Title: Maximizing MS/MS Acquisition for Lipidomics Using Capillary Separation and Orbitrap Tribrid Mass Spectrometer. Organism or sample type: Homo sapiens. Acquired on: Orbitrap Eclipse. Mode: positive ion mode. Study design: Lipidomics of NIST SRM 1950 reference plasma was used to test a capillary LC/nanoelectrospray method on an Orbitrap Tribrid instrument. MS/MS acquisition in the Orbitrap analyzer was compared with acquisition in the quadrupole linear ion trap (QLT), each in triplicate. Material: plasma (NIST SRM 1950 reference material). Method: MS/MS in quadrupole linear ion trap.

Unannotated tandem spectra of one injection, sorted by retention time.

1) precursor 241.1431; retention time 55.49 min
large: m/z 54.947 56.975 69.006 82.993 85.045 93.058 95.059 97.040 109.146 113.938 120.949 181.079 185.087 222.968
medium: m/z 71.090 100.128 105.027 111.119 125.049 163.070 199.057 213.075

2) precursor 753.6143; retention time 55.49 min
large: m/z 184.175
medium: m/z 185.012 186.063

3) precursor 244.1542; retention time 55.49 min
large: m/z 54.921 83.043
medium: m/z 73.021
small: m/z 56.990 68.954 114.017 141.119 142.065 160.027 163.143 197.967 216.226 226.175

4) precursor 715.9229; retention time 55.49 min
large: m/z 356.755 384.741 426.730 468.895 483.793 510.897 514.855 542.811 578.905
medium: m/z 399.731 400.666 441.398 441.827 493.800 495.782 509.866 521.864 550.014 564.023 591.972 605.859 606.235

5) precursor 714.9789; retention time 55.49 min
large: m/z 383.772 425.777 467.811 509.966 513.742 541.755 577.902 590.889 605.017
medium: m/z 121.018 355.652 356.079 398.723 424.703 439.816 466.813 482.892 494.757 514.738 535.896 563.600 563.950

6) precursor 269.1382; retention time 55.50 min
large: m/z 56.929 70.991 99.059 100.065 158.149
medium: m/z 54.908 57.983 85.055 88.053 94.997 154.055 160.938 227.879 242.039
small: m/z 81.039 98.098 103.016 109.060 126.082 158.945 168.098 252.172

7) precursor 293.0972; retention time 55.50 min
large: m/z 101.038 123.029
medium: m/z 59.011 148.987 197.055
small: m/z 54.982 85.063 95.095 97.092 109.009 120.967 146.984 180.973 191.102 209.198 223.052 233.036 236.954 247.148 250.942 257.153 275.171

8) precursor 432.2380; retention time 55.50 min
large: m/z 119.032 135.068
small: m/z 68.973 74.018 81.031 99.073 102.037 107.049 133.003 146.952 360.939 362.157

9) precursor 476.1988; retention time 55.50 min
large: m/z 142.028 150.050 224.958 225.991 226.988 239.041 239.952 241.047 298.066 372.097
medium: m/z 73.003 95.037 149.118 202.024 222.039 296.016 297.059 299.858 300.757 301.108 302.067 461.118

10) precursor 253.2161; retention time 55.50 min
large: m/z 56.968 69.008 95.088 98.941 109.098 123.021 141.035 197.179
medium: m/z 54.954 58.961 67.000 71.032 80.916 82.981 85.042 89.032 97.120 151.056 179.089 193.051 225.081 235.287

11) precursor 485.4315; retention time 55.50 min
large: m/z 58.984 357.916 373.458 373.872
medium: m/z 175.103 401.354 401.657 402.008 443.522
small: m/z 103.105 138.951 184.206 199.030 202.113 255.130 285.073 357.056 359.286 373.003 385.170 425.248 453.146

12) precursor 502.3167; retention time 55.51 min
large: m/z 88.063
medium: m/z 74.042 308.381
small: m/z 86.094 101.906 142.004 359.194 400.075 485.272

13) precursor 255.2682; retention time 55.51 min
large: m/z 55.017 56.983 69.026 71.062 83.087 97.096 114.030 142.066
medium: m/z 80.997 98.901 107.008 108.976 111.085 121.045 135.039 136.924 148.991 173.043 195.043 199.072 213.182 237.177

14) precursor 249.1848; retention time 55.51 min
large: m/z 56.933 81.007 82.980 98.999 100.942 104.946 119.013 149.119 149.987 161.076 162.043 204.059 232.137
medium: m/z 54.950 69.997 136.060 164.157 166.074 176.127 189.889 207.015 207.962

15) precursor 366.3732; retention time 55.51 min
large: m/z 56.905 58.979 88.122 97.063 101.001 356.711
medium: m/z 71.024 81.055 83.967 88.976 99.043 110.960 115.046 117.142 120.867 157.162 264.131 324.239 331.297 348.205 352.716 357.157

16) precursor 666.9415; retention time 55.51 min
large: m/z 369.410 542.952
medium: m/z 135.089 147.148 161.046 458.767 473.688 500.839 515.744 529.844 624.670 624.988
small: m/z 111.008 163.063 203.219 287.176 417.207 429.945 432.025 472.742 487.867 516.133

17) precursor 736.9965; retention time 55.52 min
large: m/z 102.054 184.141 384.777 400.940 414.500 427.517 469.803 511.667 512.130 554.073 586.036 615.030 620.876 652.156 659.983 695.945
medium: m/z 428.003 469.042 484.139 601.341 618.196 684.760

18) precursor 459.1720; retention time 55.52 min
large: m/z 148.975 149.995 158.903 167.068 167.997 221.046 221.973 225.074 226.135 239.075 240.028 299.020 299.860 383.269
medium: m/z 73.032 73.968 90.999 119.075 280.985 296.040 300.249 370.014

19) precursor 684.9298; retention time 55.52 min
large: m/z 72.987 221.019 224.993 284.731 298.836 355.079 356.021 359.000 360.014 429.121 430.116 518.948 552.967 621.069
medium: m/z 91.094 149.037 226.095 384.844 430.507 489.035 511.202 532.788

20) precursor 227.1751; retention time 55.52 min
large: m/z 54.944 83.040
medium: m/z 73.067

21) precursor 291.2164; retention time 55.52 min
large: m/z 56.919 59.007 120.969 197.031
medium: m/z 68.954 105.044 123.039 149.087 151.116 179.003 231.290
small: m/z 81.080 83.103 95.106 109.044 111.110 119.063 133.087 212.845 243.209 245.218 273.003

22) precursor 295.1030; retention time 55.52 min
large: m/z 55.009 57.040 99.081 225.942 227.007 227.941
medium: m/z 56.025 72.907 73.979 75.082 81.028 81.952 91.077 92.001 92.985 112.052 142.974 156.899 228.830 255.923 282.141 284.077

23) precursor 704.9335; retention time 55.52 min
large: m/z 184.089
medium: m/z 185.064 412.928 454.687 496.999 539.041 620.876
small: m/z 95.130 361.047 371.398 401.156 427.668 435.990 469.733 512.067 536.630 553.963 628.036 686.568

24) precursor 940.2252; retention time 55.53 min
large: m/z 356.657 384.759 411.791 412.736 454.824 496.923 538.807 578.765 620.633 620.980 654.170 756.318 921.917
medium: m/z 109.100 398.476 458.416 468.529 496.530 512.928 554.795 592.011 824.181

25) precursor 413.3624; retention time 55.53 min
large: m/z 57.023 71.042 85.090 102.036 111.049 121.148 129.030 267.098 301.154 354.949 356.075 357.905 385.725
medium: m/z 74.047 95.072 101.053 189.083 249.065 277.230 313.346 355.750 357.154

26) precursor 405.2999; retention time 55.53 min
large: m/z 57.048 71.049 149.030 169.016 223.122 224.122 225.017 225.974 228.044 240.106 241.082 242.190 298.094 363.121
medium: m/z 75.059 85.090 222.110 227.108 296.982 301.871 315.948 387.158

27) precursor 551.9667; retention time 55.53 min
large: m/z 383.861 425.854 467.904
medium: m/z 221.033 223.153 239.060 241.051 355.951 371.127 509.908
small: m/z 148.976 166.999 222.097 225.014 227.053 239.998 295.107 296.964 299.028 300.946 369.087 424.867

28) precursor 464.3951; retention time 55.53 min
large: m/z 360.966 431.011
medium: m/z 72.991 91.085 149.065 343.043 358.814 359.883 360.186
small: m/z 74.082 102.097 167.008 171.093 223.000 326.982 345.008 359.249 429.040 446.987

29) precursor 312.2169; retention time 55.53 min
large: m/z 56.948 221.076 222.127 225.008 226.000 239.102 240.067 249.159 267.187
medium: m/z 73.025 91.058 123.127 133.143 147.119 149.052 151.062 161.019 165.085 179.002 192.966 231.152 277.249

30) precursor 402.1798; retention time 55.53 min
large: m/z 99.001 100.101 222.023 225.053 225.950 239.080 240.049 296.141
medium: m/z 149.021 150.003 167.034 171.111 221.180 226.899 227.999 295.105 299.062 300.109 314.129
small: m/z 72.928 90.993 129.096

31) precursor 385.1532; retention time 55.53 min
large: m/z 73.035 149.020 223.071 225.031 227.063 239.135 241.129
medium: m/z 91.047 151.026 166.978 221.023 226.056 228.961 239.966 297.072 298.038 299.052 300.831 301.212 315.213 358.991
small: m/z 168.973

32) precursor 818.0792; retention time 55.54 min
large: m/z 184.076 386.742 410.849 500.959 510.959 528.727 554.937
medium: m/z 285.038 354.999 358.829 399.095 428.800 444.803 496.017 496.907 497.726 512.902 528.118 537.755 538.788 581.708 648.683

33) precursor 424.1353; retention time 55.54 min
large: m/z 99.036 353.657
medium: m/z 239.126 354.260 381.678 382.013
small: m/z 55.010 56.973 88.080 88.898 96.963 102.046 142.072 195.055 351.863 352.761 355.273 363.181 367.822 395.984 406.356 407.331

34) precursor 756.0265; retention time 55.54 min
large: m/z 184.102 354.820 523.925 551.006
medium: m/z 185.025 398.728 424.948 439.889 455.715 466.740 493.796 508.954 582.880
small: m/z 356.816 397.770 440.701 441.057 482.326 522.838 524.542 535.871 555.766

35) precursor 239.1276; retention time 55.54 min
large: m/z 72.969 91.123 221.101
medium: m/z 57.013 81.046 88.972 95.007 105.003 109.064 133.063 193.126
small: m/z 54.995 58.952 69.004 71.085 83.076 97.011 119.127 148.993 183.229 197.136 203.141

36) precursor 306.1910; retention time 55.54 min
large: m/z 99.010
medium: m/z 55.050 56.948 73.023 111.082 263.989
small: m/z 73.925 96.971 113.035 120.976 125.136 135.129 149.123 151.042 163.041 171.063 178.129 219.870 221.845 227.029 236.005 260.240

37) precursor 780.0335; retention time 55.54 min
large: m/z 388.923 430.839 472.092 472.669 514.840 531.059 567.950 582.950 597.536 721.623
medium: m/z 183.877 360.915 473.306 485.780 486.700 488.875 519.356 526.847 528.466 557.016 581.791 719.875

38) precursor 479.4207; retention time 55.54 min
large: m/z 142.094
medium: m/z 87.967 227.020 298.128 300.098 372.292
small: m/z 148.915 168.131 220.963 223.090 224.059 225.981 228.247 239.063 240.214 241.082 241.961 300.863 301.910 302.222 371.066 371.899

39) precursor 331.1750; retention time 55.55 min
large: m/z 98.984
medium: m/z 54.938 117.039
small: m/z 56.929 71.038 73.043 81.050 84.999 90.927 95.038 108.058 174.973 177.057 228.990 270.946 313.329

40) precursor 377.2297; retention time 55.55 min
large: m/z 336.206
medium: m/z 177.898 335.262
small: m/z 74.021 89.044 129.032 162.866 178.983 185.101 251.026 269.192 301.233 312.317 318.101 361.145

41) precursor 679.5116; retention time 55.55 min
large: m/z 495.181 551.336 607.445 662.574
medium: m/z 210.125 453.477 495.684 512.465 663.014 663.470
small: m/z 95.079 154.052 209.253 215.028 283.318 329.744 336.079 358.312 363.303 436.227 479.074 624.131

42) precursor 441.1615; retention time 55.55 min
large: m/z 99.008 100.058 102.142 371.889
medium: m/z 58.990 59.994 88.073 353.075 356.355 357.790 399.876
small: m/z 55.045 103.029 117.081 119.154 175.025 316.204 352.166 356.814 358.435 370.975 396.914

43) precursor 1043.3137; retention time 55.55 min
large: m/z 384.797 426.822 510.858 552.964
medium: m/z 399.823 468.682 468.998 511.264 525.031 525.843
small: m/z 355.677 356.879 425.859 442.226 467.732 483.967 503.215 551.883 552.540 557.838 620.868 871.204

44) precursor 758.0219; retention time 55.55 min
large: m/z 184.051 298.995 357.746 384.731 385.820 400.745 427.828 469.899 511.942 526.846 553.909
medium: m/z 300.036 356.700 359.210 416.093 426.868 443.095 443.773 468.815 496.841 525.796 552.963

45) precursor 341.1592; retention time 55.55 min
large: m/z 73.000 91.087 98.994
medium: m/z 54.935 56.951 71.061 324.961
small: m/z 81.079 83.072 85.050 137.148

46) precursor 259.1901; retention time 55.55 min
large: m/z 56.930 71.046 81.032 101.117 110.966 122.975 129.077 174.920 217.089 241.019
medium: m/z 54.916 82.960 97.011 98.953 104.880 121.101 146.974 149.043 157.016 161.042 171.009 203.174

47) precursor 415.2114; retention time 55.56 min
large: m/z 119.073 120.081 345.885
medium: m/z 72.907 73.990 90.997 102.079 110.955 129.052
small: m/z 57.008 71.039 85.052 99.051 101.057 147.079 189.186 202.028 255.119 257.050 344.900 398.191 399.375

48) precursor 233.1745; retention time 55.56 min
large: m/z 57.001 58.974 135.079 163.078 177.043 190.942 214.989
medium: m/z 68.933 74.090 95.095 99.043 105.001 107.083 119.116 133.058 144.991 159.035 173.111 175.053 177.946 186.856 205.103

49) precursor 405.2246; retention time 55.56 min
large: m/z 56.918 71.008 98.937 148.883 184.112 223.032 225.901 227.125 227.992 241.017 242.028 297.945 298.316 299.968 302.089 344.985 363.088 387.074
medium: m/z 72.979 91.006 222.071 226.250

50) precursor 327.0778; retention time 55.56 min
large: m/z 221.097 239.089
medium: m/z 98.958 225.038
small: m/z 91.026 226.944 234.008 243.988 251.926

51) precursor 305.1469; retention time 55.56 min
large: m/z 111.053 112.139 164.045 305.149
medium: m/z 55.013 68.921 83.074 95.111 98.963 108.938 121.146 135.036 148.989 161.159 193.022 203.170 213.171 244.925 259.148 263.237 287.042 294.808

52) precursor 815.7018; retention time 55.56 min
large: m/z 184.047
medium: m/z 184.956 551.931
small: m/z 310.950 510.052 525.936 757.335

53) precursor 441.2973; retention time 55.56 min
large: m/z 99.025 352.020

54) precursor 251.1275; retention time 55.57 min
large: m/z 58.906
medium: m/z 95.047 98.990 149.035 233.038
small: m/z 120.058 152.947 175.043 176.970 195.145

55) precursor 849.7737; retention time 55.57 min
large: m/z 550.546 575.606 576.503 577.537 578.515
medium: m/z 81.047 95.034 184.060 227.127 313.322 549.628 552.617 604.617
small: m/z 167.081 456.995 549.327 551.667 593.833 603.384 642.683 713.074 732.823

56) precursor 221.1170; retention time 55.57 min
large: m/z 72.971 73.976 91.049 92.119
small: m/z 57.037 75.036 86.958 88.096 136.942 137.949 162.027 165.993 179.951 208.059

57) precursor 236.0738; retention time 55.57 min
large: m/z 56.972 95.043 140.978 180.057 219.030
medium: m/z 58.052 76.977 102.121 104.071 104.998 179.053 218.189
small: m/z 55.913 58.960 89.017 107.050 121.063 123.079 135.146 162.194 174.983 190.106

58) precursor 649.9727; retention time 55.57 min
large: m/z 381.821 423.847 465.937 507.910 523.018 550.002 582.025
medium: m/z 372.134 397.714 399.799 438.776 441.828 480.756 484.041 539.872 632.087
small: m/z 353.874 357.986 413.828 427.255 481.064 623.953

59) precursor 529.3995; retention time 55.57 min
large: m/z 104.099 183.997
medium: m/z 511.442
small: m/z 85.069 86.080 102.991 411.121

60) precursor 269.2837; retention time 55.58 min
large: m/z 98.958
medium: m/z 54.935
small: m/z 56.958 68.955 81.045 83.016 97.041
